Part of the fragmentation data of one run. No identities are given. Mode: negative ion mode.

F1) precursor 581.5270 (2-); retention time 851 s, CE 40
m/z (Th)	intensity [%]
90.6016	78
127.4406	100
130.7866	78
154.4069	86
284.4436	91
535.5271	96

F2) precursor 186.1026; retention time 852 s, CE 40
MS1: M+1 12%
m/z (Th)	intensity [%]
68.9118	2
99.9243	5
115.9193	7
116.9944	6
127.8890	3
142.8971	3
145.0762	6
158.8919	5
166.9917	5
170.0714	16
186.1028	100

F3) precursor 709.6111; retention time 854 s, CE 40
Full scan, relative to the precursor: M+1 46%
m/z (Th)	intensity [%]
61.9868	100

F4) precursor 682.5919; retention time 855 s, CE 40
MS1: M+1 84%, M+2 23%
m/z (Th)	intensity [%]
69.9286	83
122.0703	88
131.0918	100
177.0800	85
221.9570	87

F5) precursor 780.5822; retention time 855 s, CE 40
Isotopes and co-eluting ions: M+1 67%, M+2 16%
m/z (Th)	intensity [%]
99.9241	3
115.9193	100
116.9274	3
132.9224	1
158.9744	26

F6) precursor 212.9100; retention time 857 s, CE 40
m/z (Th)	intensity [%]
68.9941	5
70.9041	2
112.9841	5
116.9942	7
118.9228	100
128.9945	2
144.9897	5
152.9948	3
164.9956	6
172.9854	2
173.0012	5
192.9900	15
193.0069	3
212.9104	26

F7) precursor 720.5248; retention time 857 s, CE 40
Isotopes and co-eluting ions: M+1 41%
m/z (Th)	intensity [%]
98.9476	16
99.9242	4
113.0590	2
115.9193	100
116.9270	6
276.1042	3
464.2850	11
475.0971	2
496.2693	3
632.4111	2
672.5075	6
702.5214	5
720.5275	10

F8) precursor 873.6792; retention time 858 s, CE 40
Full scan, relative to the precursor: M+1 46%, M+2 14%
m/z (Th)	intensity [%]
61.9868	100
78.9575	15
152.9947	2
168.0423	3
281.2494	2
367.3600	4
368.3622	2
420.0987	1
504.3536	1
531.7007	1
705.4469	1
723.9442	1
786.6080	3
813.6904	10

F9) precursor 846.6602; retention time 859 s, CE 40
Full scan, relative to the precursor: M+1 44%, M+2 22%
m/z (Th)	intensity [%]
78.9575	100
168.0425	14
386.3791	9
389.8582	10
528.0285	9
652.0250	9
786.6592	67
796.2229	10
846.6646	22

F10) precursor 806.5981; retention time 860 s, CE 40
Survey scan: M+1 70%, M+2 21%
m/z (Th)	intensity [%]
85.9950	1
95.0464	1
99.9242	3
115.9193	100
116.9272	4
158.9744	24
277.9643	1
539.8353	1

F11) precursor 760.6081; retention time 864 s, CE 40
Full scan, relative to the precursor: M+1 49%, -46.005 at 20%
m/z (Th)	intensity [%]
68.9942	100
112.9843	75
187.7868	9
218.7630	10
368.0217	11
369.7608	10
616.8947	10

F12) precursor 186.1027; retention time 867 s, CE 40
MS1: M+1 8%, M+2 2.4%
m/z (Th)	intensity [%]
61.9867	7
70.0607	3
92.9943	4
99.9242	9
100.9446	9
115.9193	55
116.9940	3
127.8876	3
142.8967	7
145.0760	5
158.8924	8
166.9908	3
170.0715	19
186.1028	100

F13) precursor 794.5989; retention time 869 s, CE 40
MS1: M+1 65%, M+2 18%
m/z (Th)	intensity [%]
115.9193	100
141.0958	3
158.9745	23
225.2736	3
228.9150	3
275.3059	3
433.4250	4
502.2145	3
524.4308	4

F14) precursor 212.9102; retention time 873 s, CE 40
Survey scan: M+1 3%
m/z (Th)	intensity [%]
68.9942	5
99.9241	1
112.9840	4
116.9942	2
118.9228	100
144.9893	2
152.9955	1
164.9958	3
172.9856	1
173.0009	2
192.9908	6
193.0073	2
197.9903	1
212.9103	24

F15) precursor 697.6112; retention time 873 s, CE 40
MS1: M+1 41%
m/z (Th)	intensity [%]
61.9868	100

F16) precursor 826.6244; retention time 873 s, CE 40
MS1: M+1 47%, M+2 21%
m/z (Th)	intensity [%]
61.0182	2
102.0692	2
115.9193	100
116.9272	4
158.9743	25
279.2336	5
303.0093	3
780.7650	2

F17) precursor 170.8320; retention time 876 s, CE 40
m/z (Th)	intensity [%]
61.9869	8
92.9944	8
104.9941	12
120.9893	4
125.8298	2
127.0750	3
130.9936	2
142.9913	7
144.0192	2
170.8324	100

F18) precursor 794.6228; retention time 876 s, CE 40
m/z (Th)	intensity [%]
68.0654	3
99.9243	3
115.9193	100
158.9743	25
173.0602	3
191.0338	4
191.0704	5
201.0551	3
204.0424	11
219.0658	40
287.1301	4
754.1905	3
779.6008	33
794.6229	56

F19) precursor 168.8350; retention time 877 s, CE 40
m/z (Th)	intensity [%]
92.9940	5
99.9243	3
115.9193	5
120.9895	5
125.0954	4
128.9945	7
133.0047	2
148.9846	5
167.1441	2
168.8352	100

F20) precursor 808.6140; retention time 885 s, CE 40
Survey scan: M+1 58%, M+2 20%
m/z (Th)	intensity [%]
69.0764	2
100.9672	2
115.9193	100
116.9274	4
158.9744	25
560.1334	3

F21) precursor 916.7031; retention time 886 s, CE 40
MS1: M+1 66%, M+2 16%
m/z (Th)	intensity [%]
66.0365	4
78.9574	19
103.8997	5
255.2343	6
281.2484	100
290.0657	5
320.0694	5
332.7625	6
367.3594	30
844.1761	6
856.6839	57
876.1857	7

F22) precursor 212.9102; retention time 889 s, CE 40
m/z (Th)	intensity [%]
68.9941	4
99.9244	1
112.9841	5
116.9941	3
118.9228	100
144.9890	2
149.0008	1
152.9954	1
164.9952	3
172.9849	2
172.9998	2
192.9897	7
193.0072	2
212.9104	23

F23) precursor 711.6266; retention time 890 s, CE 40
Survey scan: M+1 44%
m/z (Th)	intensity [%]
61.9868	100

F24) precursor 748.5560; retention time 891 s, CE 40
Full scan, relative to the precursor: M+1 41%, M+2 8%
m/z (Th)	intensity [%]
98.9476	39
99.9245	8
115.9193	100
116.9272	6
167.2143	3
167.9857	3
249.1542	4
424.3325	4
482.7437	3
492.3161	8
700.5317	5
748.5558	12

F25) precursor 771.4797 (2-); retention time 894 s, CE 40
m/z (Th)	intensity [%]
152.9946	28
279.2325	100
280.2353	10
283.2433	11
327.2332	35
328.2371	3
415.2259	25
416.2281	2
463.2242	8
616.3676	3
799.5027	2
905.4968	3
953.4916	3
1215.7328	8

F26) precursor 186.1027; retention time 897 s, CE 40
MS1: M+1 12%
m/z (Th)	intensity [%]
99.9242	5
115.9194	10
116.9942	6
144.1553	3
145.0753	4
158.8918	3
160.7972	2
166.9913	6
170.0716	16
186.1027	100

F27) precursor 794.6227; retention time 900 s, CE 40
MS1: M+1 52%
m/z (Th)	intensity [%]
173.0601	10
191.0699	8
201.0558	13
203.0339	9
204.0420	18
218.0584	20
219.0660	68
233.0812	26
234.0856	8
248.1062	15
249.1094	8
287.1296	11
779.5997	56
794.6210	100

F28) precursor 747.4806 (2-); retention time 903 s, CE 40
m/z (Th)	intensity [%]
152.9946	18
279.2325	100
280.2367	7
283.2402	4
327.2332	9
337.2169	1
415.2265	18
416.2279	2
423.3285	6
463.2253	3
747.4908	2
799.4931	1
1215.7261	3
1216.7444	1

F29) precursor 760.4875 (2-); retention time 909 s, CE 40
m/z (Th)	intensity [%]
152.9946	26
279.2326	100
280.2364	7
283.2424	5
305.2481	50
306.2517	5
327.2336	19
328.2374	3
415.2256	29
441.2432	8
463.2242	4
628.5213	5
777.5119	3
1193.7401	3

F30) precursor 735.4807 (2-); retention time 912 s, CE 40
m/z (Th)	intensity [%]
152.9947	22
259.2433	2
279.2327	100
280.2358	21
303.2319	19
304.2363	7
311.3555	2
415.2256	16
416.2291	4
439.2284	2
957.2743	2
1201.1260	3

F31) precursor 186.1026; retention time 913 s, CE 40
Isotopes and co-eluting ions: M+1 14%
m/z (Th)	intensity [%]
70.0621	5
75.0458	4
99.9243	5
116.9940	5
142.8972	7
170.0713	19
186.1028	100

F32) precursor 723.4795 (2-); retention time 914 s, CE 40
m/z (Th)	intensity [%]
152.9947	14
279.2325	100
280.2357	8
283.2630	2
415.2264	15
416.2314	2
592.3643	2
751.4984	2
905.4962	2
1167.7267	4
1168.7289	1

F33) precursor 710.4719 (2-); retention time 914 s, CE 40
m/z (Th)	intensity [%]
152.9944	15
253.2173	38
279.2325	100
280.2370	7
313.6896	3
327.8899	3
389.2115	8
415.2270	18
486.7122	3
579.6230	3
681.1945	3
710.4753	4
1033.8000	3
1267.0228	4

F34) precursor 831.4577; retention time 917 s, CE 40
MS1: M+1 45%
m/z (Th)	intensity [%]
78.9575	100
96.9685	10
106.0264	5
152.9947	38
215.1602	6
279.2324	91
415.2260	27
695.4640	14
831.4588	64

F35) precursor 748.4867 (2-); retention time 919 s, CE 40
m/z (Th)	intensity [%]
152.9946	27
279.2326	100
280.2357	10
281.2482	45
283.2429	5
327.2334	15
329.2478	3
415.2269	22
416.2303	3
417.2434	4
463.2256	4
748.4960	4
1169.7653	4
1217.7574	4

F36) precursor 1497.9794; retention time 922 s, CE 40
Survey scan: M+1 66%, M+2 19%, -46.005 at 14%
m/z (Th)	intensity [%]
152.9947	53
279.2324	95
281.2484	28
415.2265	31
417.2422	6
433.2364	9
463.2258	4
695.4676	7
697.4832	36
743.4681	34
745.4832	7
833.4760	4
879.4593	4
1497.9822	100

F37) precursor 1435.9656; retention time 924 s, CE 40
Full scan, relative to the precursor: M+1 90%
m/z (Th)	intensity [%]
152.9947	43
267.2325	25
279.2326	83
403.2253	7
415.2269	24
433.2361	6
681.4520	2
683.4669	39
695.4670	36
739.4968	2
751.4993	4
819.4689	4
831.4629	4
1435.9659	100

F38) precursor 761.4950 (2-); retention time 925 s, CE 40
m/z (Th)	intensity [%]
152.9947	30
279.2327	100
280.2370	9
281.2485	9
283.2425	7
305.2476	9
307.2638	52
308.2706	6
327.2320	20
337.7517	5
415.2278	32
533.6296	4
1195.7697	8
1317.0056	5

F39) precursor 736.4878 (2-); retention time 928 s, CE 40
m/z (Th)	intensity [%]
152.9946	21
279.2330	100
280.2368	9
281.2482	17
303.2321	12
305.2494	25
364.8853	5
415.2257	23
416.9795	5
795.9626	4
947.8642	5
1062.4742	4
1080.1309	4
1280.4684	5

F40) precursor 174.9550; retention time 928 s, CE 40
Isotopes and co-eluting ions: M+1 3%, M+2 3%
m/z (Th)	intensity [%]
98.9181	3
118.9649	54
146.9601	100
147.0441	3
154.9914	17
174.9553	5

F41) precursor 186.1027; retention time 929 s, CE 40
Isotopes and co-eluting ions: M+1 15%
m/z (Th)	intensity [%]
70.0629	4
116.9945	7
145.0760	5
166.9910	6
170.0720	25
186.1027	100

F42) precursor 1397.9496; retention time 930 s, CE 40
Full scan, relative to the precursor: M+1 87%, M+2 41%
m/z (Th)	intensity [%]
96.9679	4
152.9947	42
227.2012	38
253.2170	6
279.2326	57
281.2481	19
363.1955	8
415.2256	15
643.4357	23
645.4527	8
669.4542	4
695.4678	7
697.4836	23
1397.9493	100

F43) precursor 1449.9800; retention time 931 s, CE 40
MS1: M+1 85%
m/z (Th)	intensity [%]
152.9947	43
279.2327	100
280.2362	1
281.2484	20
415.2265	25
417.2421	3
433.2362	6
695.4677	35
697.4831	35
751.4940	3
753.5092	3
831.4603	4
833.4758	4
1449.9821	97

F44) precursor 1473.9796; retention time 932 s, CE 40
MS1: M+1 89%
m/z (Th)	intensity [%]
152.9947	36
279.2325	69
280.2358	3
281.2483	13
303.2328	3
305.2486	4
415.2268	20
417.2425	3
433.2364	5
695.4674	16
697.4829	15
719.4684	15
721.4839	13
1473.9803	100

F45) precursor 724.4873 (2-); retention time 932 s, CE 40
m/z (Th)	intensity [%]
152.9946	18
279.2324	100
280.2360	9
281.2483	41
282.2516	3
415.2262	19
416.2301	2
417.2416	3
592.3698	1
593.3700	2
724.4913	2
751.5012	1
1167.7300	3
1169.7426	4

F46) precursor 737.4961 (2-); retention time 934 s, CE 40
m/z (Th)	intensity [%]
152.9947	19
279.2325	100
280.2361	21
281.2455	2
305.2498	2
307.2638	36
308.2671	9
415.2267	20
416.2309	4
443.2572	2
1116.9653	1
1168.7314	2
1195.7460	2
1196.7714	2

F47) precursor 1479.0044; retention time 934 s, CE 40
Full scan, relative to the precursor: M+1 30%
m/z (Th)	intensity [%]
152.9947	40
279.2327	53
280.2361	35
281.2397	11
307.2637	7
308.2674	7
415.2263	12
416.2298	10
695.4682	7
696.4718	14
697.4746	15
724.5021	12
725.5051	13
1479.0071	100

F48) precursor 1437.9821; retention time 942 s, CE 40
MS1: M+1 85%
m/z (Th)	intensity [%]
152.9947	42
267.2330	28
269.2498	3
279.2327	62
281.2479	21
403.2283	6
415.2261	18
417.2392	3
433.2369	4
683.4694	19
685.4813	13
695.4701	10
697.4838	19
1437.9817	100

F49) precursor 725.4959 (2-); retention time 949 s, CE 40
m/z (Th)	intensity [%]
152.9947	21
279.2324	72
280.2360	13
281.2484	100
282.2520	19
415.2270	18
416.2309	4
417.2420	9
418.2484	2
593.3685	2
593.8740	2
753.5140	2
1169.7264	6
1170.7458	4

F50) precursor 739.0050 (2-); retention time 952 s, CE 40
m/z (Th)	intensity [%]
152.9947	30
279.2325	100
280.2359	19
281.2484	50
282.2509	8
307.2637	44
308.2678	9
309.2809	12
415.2261	18
416.2296	6
417.2404	5
443.2613	3
1196.7802	4
1457.0845	3

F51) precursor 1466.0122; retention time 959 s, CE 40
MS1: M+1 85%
m/z (Th)	intensity [%]
152.9947	44
279.2325	68
281.2481	20
295.2636	20
415.2260	17
417.2429	4
433.2368	5
695.4708	2
697.4845	28
711.4985	28
753.5126	3
767.5267	3
833.4764	2
1466.0138	100

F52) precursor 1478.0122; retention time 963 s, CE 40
m/z (Th)	intensity [%]
152.9947	43
279.2325	71
281.2480	17
307.2641	8
309.2797	6
415.2267	20
417.2412	3
433.2371	5
695.4669	14
697.4832	20
723.4986	18
725.5144	14
859.4916	2
1478.0122	100

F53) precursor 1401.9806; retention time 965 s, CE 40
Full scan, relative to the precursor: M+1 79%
m/z (Th)	intensity [%]
96.9680	6
152.9946	44
255.2330	79
279.2326	15
281.2482	17
391.2275	18
409.2381	6
415.2264	3
417.2397	3
671.4675	29
673.4827	31
807.4584	4
809.4766	3
1401.9808	100

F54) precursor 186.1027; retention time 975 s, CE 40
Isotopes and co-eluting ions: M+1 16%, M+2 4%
m/z (Th)	intensity [%]
61.9867	10
99.9245	8
100.9445	12
102.9991	3
111.8930	5
112.0607	3
115.9193	74
116.9946	5
127.8882	7
142.8968	6
158.8916	6
170.0713	22
184.0434	5
186.1029	100

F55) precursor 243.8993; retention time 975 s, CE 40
m/z (Th)	intensity [%]
61.9868	100
99.9242	2
115.9193	81
116.9275	3
137.8924	1
151.9127	2
158.9745	13
159.8927	3
181.0952	1
197.9059	22
217.9004	5
243.8998	21

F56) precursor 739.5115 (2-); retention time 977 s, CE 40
m/z (Th)	intensity [%]
152.9947	35
255.2331	7
279.2327	100
280.2373	10
281.2484	70
282.2511	9
283.2635	9
307.2644	20
309.2792	38
311.2968	7
415.2260	24
417.2434	7
447.2900	4
739.5129	5

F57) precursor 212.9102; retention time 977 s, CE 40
m/z (Th)	intensity [%]
68.9942	4
112.9843	4
116.9942	1
118.9229	100
144.9900	2
164.9957	1
173.0006	1
180.8577	1
192.9897	3
193.0075	1
197.9904	1
212.9104	25

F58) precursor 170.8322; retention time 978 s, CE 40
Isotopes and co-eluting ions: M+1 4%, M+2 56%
m/z (Th)	intensity [%]
50.9372	1
61.9868	16
69.9094	2
70.0954	1
92.9941	8
102.9987	2
104.9945	8
120.9891	2
124.8931	2
126.8795	2
127.0752	2
130.9937	2
142.9911	5
170.8322	100

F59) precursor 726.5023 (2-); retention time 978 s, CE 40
m/z (Th)	intensity [%]
128.8690	3
152.9951	23
255.2330	13
279.2325	53
280.2357	14
281.2481	100
282.2516	20
283.2641	5
307.2638	7
415.2260	11
417.2440	12
594.3842	3
726.5108	3
1172.7517	3

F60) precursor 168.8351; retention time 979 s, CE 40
m/z (Th)	intensity [%]
92.9944	5
100.9449	3
120.9892	5
125.0599	3
125.0958	3
128.9946	6
148.9847	3
149.0016	3
158.0675	2
168.8352	100

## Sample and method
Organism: Mus musculus
Instrument: Thermo Q Exactive Plus Orbitrap
Preparation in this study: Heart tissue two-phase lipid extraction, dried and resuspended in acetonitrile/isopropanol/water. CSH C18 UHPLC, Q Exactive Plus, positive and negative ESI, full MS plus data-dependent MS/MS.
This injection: treatment: transverse aortic constriction; genotype: Fgf21 floxed control (wild type); time: 2 weeks post-surgery; method: negative ion mode, reversed phase C18; material: heart
Title: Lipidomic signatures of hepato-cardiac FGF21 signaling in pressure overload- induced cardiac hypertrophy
